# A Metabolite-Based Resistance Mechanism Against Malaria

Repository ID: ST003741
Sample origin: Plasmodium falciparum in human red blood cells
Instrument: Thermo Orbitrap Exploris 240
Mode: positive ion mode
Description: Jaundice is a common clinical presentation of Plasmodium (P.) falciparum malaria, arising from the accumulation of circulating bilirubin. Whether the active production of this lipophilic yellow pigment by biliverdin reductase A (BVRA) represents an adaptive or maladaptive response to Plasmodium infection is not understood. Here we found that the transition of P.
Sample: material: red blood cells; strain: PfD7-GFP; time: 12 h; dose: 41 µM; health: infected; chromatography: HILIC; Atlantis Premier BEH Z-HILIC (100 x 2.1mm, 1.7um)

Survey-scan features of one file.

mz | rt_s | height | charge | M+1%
356.122 | 354 | 6.6e4 | - | -
118.082 | 355 | 2.0e5 | - | -
140.068 | 355 | 1.6e5 | - | -
520.250 | 356 | 3.3e5 | 1 | 24
157.045 | 356 | 6.3e4 | - | -
164.128 | 357 | 3.0e5 | 1 | 8
733.254 | 357 | 1.5e5 | 1 | 51
233.078 | 357 | 8.1e4 | - | -
636.334 | 357 | 7.7e4 | 1 | 37
456.225 | 357 | 5.6e4 | - | -
339.146 | 358 | 2.4e5 | - | -
355.114 | 358 | 1.0e5 | - | -
76.039 | 359 | 1.9e5 | - | -
318.166 | 359 | 8.1e4 | - | -
140.068 | 361 | 2.5e5 | - | -
83.060 | 361 | 2.1e5 | - | -
118.068 | 361 | 9.8e4 | - | -
171.076 | 361 | 8.3e4 | - | -
356.115 | 362 | 4.1e5 | 1 | 13
118.102 | 362 | 9.4e4 | - | -
372.080 | 362 | 7.7e4 | - | -
373.078 | 362 | 7.0e4 | - | -
670.273 | 362 | 6.8e4 | - | -
146.092 | 362 | 4.5e5 | 1 | 6
317.158 | 362 | 1.3e5 | - | -
118.104 | 362 | 1.2e5 | - | -
230.151 | 362 | 7.4e4 | - | -
118.120 | 362 | 7.3e4 | - | -
158.040 | 362 | 6.3e4 | - | -
118.075 | 362 | 6.0e4 | - | -
631.314 | 362 | 5.6e4 | - | -
653.296 | 363 | 2.9e5 | 1 | 32
433.240 | 363 | 2.5e5 | 1 | 24
455.222 | 363 | 2.5e5 | - | -
346.233 | 363 | 2.3e5 | 1 | 16
471.196 | 363 | 2.1e5 | 1 | 25
273.121 | 363 | 9.6e4 | - | -
118.078 | 363 | 8.5e4 | - | -
118.100 | 363 | 6.4e4 | - | -
119.083 | 364 | 4.3e5 | - | -
184.985 | 364 | 2.9e5 | - | -
669.270 | 364 | 2.0e5 | - | -
185.983 | 365 | 4.0e5 | - | -
257.147 | 365 | 1.4e5 | 1 | 17
358.233 | 366 | 1.9e5 | 1 | 22
184.133 | 367 | 5.7e5 | 1 | 12
184.090 | 367 | 2.0e5 | - | -
118.069 | 367 | 1.3e5 | - | -
79.021 | 368 | 3.6e5 | - | -
118.089 | 368 | 2.6e5 | - | -
118.091 | 368 | 1.9e5 | - | -
118.092 | 368 | 1.2e5 | - | -
118.094 | 368 | 8.9e4 | - | -
508.002 | 368 | 8.5e4 | - | -
189.131 | 369 | 4.9e5 | - | -
177.134 | 371 | 2.9e5 | 1 | 6
194.117 | 372 | 4.0e5 | - | -
171.149 | 374 | 2.4e5 | - | -
614.271 | 374 | 2.1e5 | - | -
146.117 | 374 | 1.2e5 | - | -
60.055 | 374 | 1.2e5 | - | -
162.076 | 374 | 1.1e5 | - | -
160.097 | 374 | 6.1e4 | - | -
195.122 | 375 | 3.8e5 | - | -
177.131 | 375 | 2.8e5 | - | -
133.032 | 375 | 2.2e5 | - | -
155.068 | 376 | 8.0e4 | - | -
190.143 | 376 | 7.5e4 | - | -
278.116 | 376 | 5.9e4 | - | -
146.165 | 377 | 3.3e5 | 1 | 11
170.117 | 377 | 1.3e5 | - | -
138.048 | 377 | 1.2e5 | - | -
104.053 | 377 | 1.2e5 | - | -
241.146 | 377 | 9.7e4 | - | -
241.148 | 377 | 9.0e4 | - | -
158.068 | 377 | 8.1e4 | - | -
109.063 | 377 | 6.3e4 | - | -
615.274 | 377 | 5.9e4 | - | -
90.055 | 378 | 2.0e5 | - | -
72.081 | 378 | 1.5e5 | - | -
203.223 | 378 | 1.2e5 | 1 | 14
130.159 | 380 | 3.4e5 | - | -
83.060 | 381 | 1.9e5 | - | -
172.094 | 381 | 7.1e4 | - | -
184.985 | 382 | 3.0e5 | - | -
145.133 | 382 | 1.3e5 | 1 | 11
174.112 | 382 | 8.2e4 | - | -
145.108 | 383 | 7.1e4 | - | -
87.044 | 384 | 8.8e4 | - | -
189.131 | 386 | 4.7e5 | 1 | 8
97.076 | 386 | 1.0e5 | - | -
146.122 | 386 | 2.2e5 | - | -
146.113 | 387 | 2.8e5 | - | -
240.180 | 387 | 9.4e4 | - | -
188.132 | 387 | 7.2e4 | - | -
170.092 | 387 | 6.1e4 | - | -
83.060 | 388 | 1.9e5 | - | -
100.112 | 388 | 1.3e5 | - | -
188.122 | 388 | 5.7e4 | - | -
251.069 | 389 | 5.7e5 | 1 | 9
223.031 | 390 | 1.3e5 | - | -
241.147 | 390 | 9.3e4 | - | -
184.985 | 391 | 3.4e5 | - | -
83.060 | 391 | 2.2e5 | - | -
388.316 | 393 | 7.2e4 | - | -
90.055 | 394 | 1.8e5 | - | -
186.112 | 395 | 3.5e5 | 1 | 10
241.146 | 396 | 9.7e4 | - | -
184.985 | 397 | 3.2e5 | - | -
194.117 | 398 | 5.1e5 | - | -
90.091 | 398 | 1.3e5 | - | -
115.086 | 398 | 7.0e4 | - | -
232.110 | 398 | 6.0e4 | - | -
130.159 | 401 | 3.9e5 | - | -
184.985 | 401 | 3.3e5 | - | -
375.321 | 401 | 9.7e4 | 1 | 22
158.117 | 401 | 6.1e4 | - | -
374.301 | 402 | 1.3e5 | 1 | 20
202.143 | 402 | 7.5e4 | - | -
212.106 | 403 | 8.0e4 | - | -
114.066 | 404 | 2.3e5 | - | -
168.069 | 404 | 1.7e5 | - | -
100.112 | 404 | 1.5e5 | - | -
189.987 | 404 | 1.2e5 | - | -
242.151 | 404 | 1.2e5 | - | -
130.050 | 404 | 6.6e4 | - | -
278.116 | 405 | 2.1e5 | 1 | 12
346.197 | 405 | 8.3e4 | - | -
341.012 | 405 | 6.3e4 | - | -
161.100 | 406 | 1.6e5 | - | -
174.013 | 406 | 9.4e4 | - | -
273.999 | 406 | 5.9e4 | - | -
194.117 | 408 | 3.4e5 | - | -
83.060 | 408 | 1.9e5 | - | -
273.109 | 409 | 1.1e5 | - | -
118.083 | 409 | 8.9e4 | - | -
90.055 | 410 | 1.8e5 | - | -
148.097 | 410 | 1.1e5 | - | -
184.985 | 410 | 3.6e5 | - | -
592.242 | 411 | 7.1e4 | - | -
160.092 | 411 | 5.8e4 | - | -
194.138 | 412 | 2.3e5 | - | -
202.053 | 412 | 1.4e5 | - | -
447.342 | 412 | 8.1e4 | 1 | 29
494.811 | 412 | 7.4e4 | - | -
588.212 | 412 | 6.3e4 | - | -
131.089 | 413 | 3.8e5 | 1 | 6
79.021 | 413 | 2.9e5 | - | -
101.060 | 413 | 2.5e5 | - | -
733.255 | 413 | 1.9e5 | 1 | 47
84.081 | 413 | 1.9e5 | - | -
118.089 | 413 | 1.6e5 | - | -
100.076 | 413 | 1.3e5 | - | -
120.090 | 413 | 8.5e4 | - | -
405.155 | 413 | 5.9e4 | - | -
118.084 | 414 | 3.7e5 | - | -
276.155 | 414 | 2.0e5 | - | -
118.083 | 414 | 1.6e5 | - | -
118.089 | 414 | 1.4e5 | - | -
122.099 | 414 | 1.3e5 | - | -
328.139 | 414 | 8.0e4 | - | -
119.083 | 414 | 7.9e4 | - | -
291.084 | 414 | 6.2e4 | - | -
745.254 | 414 | 6.1e4 | 1 | 49
334.082 | 414 | 5.7e4 | - | -
220.011 | 415 | 1.0e5 | - | -
242.991 | 415 | 9.3e4 | - | -
261.038 | 415 | 7.6e4 | - | -
230.113 | 416 | 1.1e5 | - | -
144.957 | 416 | 1.0e5 | - | -
174.050 | 416 | 7.3e4 | - | -
167.013 | 416 | 6.3e4 | - | -
284.017 | 416 | 5.8e4 | - | -
118.090 | 416 | 5.6e4 | - | -
121.087 | 417 | 1.5e5 | - | -
194.138 | 419 | 4.0e5 | - | -
88.075 | 419 | 3.7e5 | 1 | 6
162.112 | 419 | 3.6e5 | - | -
83.060 | 419 | 1.9e5 | - | -
190.979 | 419 | 7.1e4 | - | -
707.490 | 419 | 6.3e4 | 1 | 61
203.081 | 419 | 6.0e4 | - | -
70.065 | 420 | 4.4e5 | - | -
218.150 | 420 | 1.8e5 | - | -
185.128 | 420 | 1.4e5 | - | -
362.228 | 420 | 9.2e4 | - | -
375.321 | 420 | 7.9e4 | 1 | 26
186.112 | 420 | 7.3e4 | - | -
130.159 | 421 | 3.7e5 | - | -
225.121 | 421 | 1.6e5 | - | -
100.076 | 421 | 1.1e5 | - | -
160.102 | 421 | 8.8e4 | - | -
241.094 | 421 | 6.5e4 | - | -
194.138 | 422 | 4.6e5 | 1 | 9
244.111 | 422 | 1.5e5 | - | -
221.092 | 422 | 1.3e5 | 1 | 20
79.021 | 423 | 2.7e5 | - | -
106.086 | 423 | 1.3e5 | - | -
72.081 | 424 | 2.9e5 | - | -
190.126 | 424 | 6.7e4 | - | -
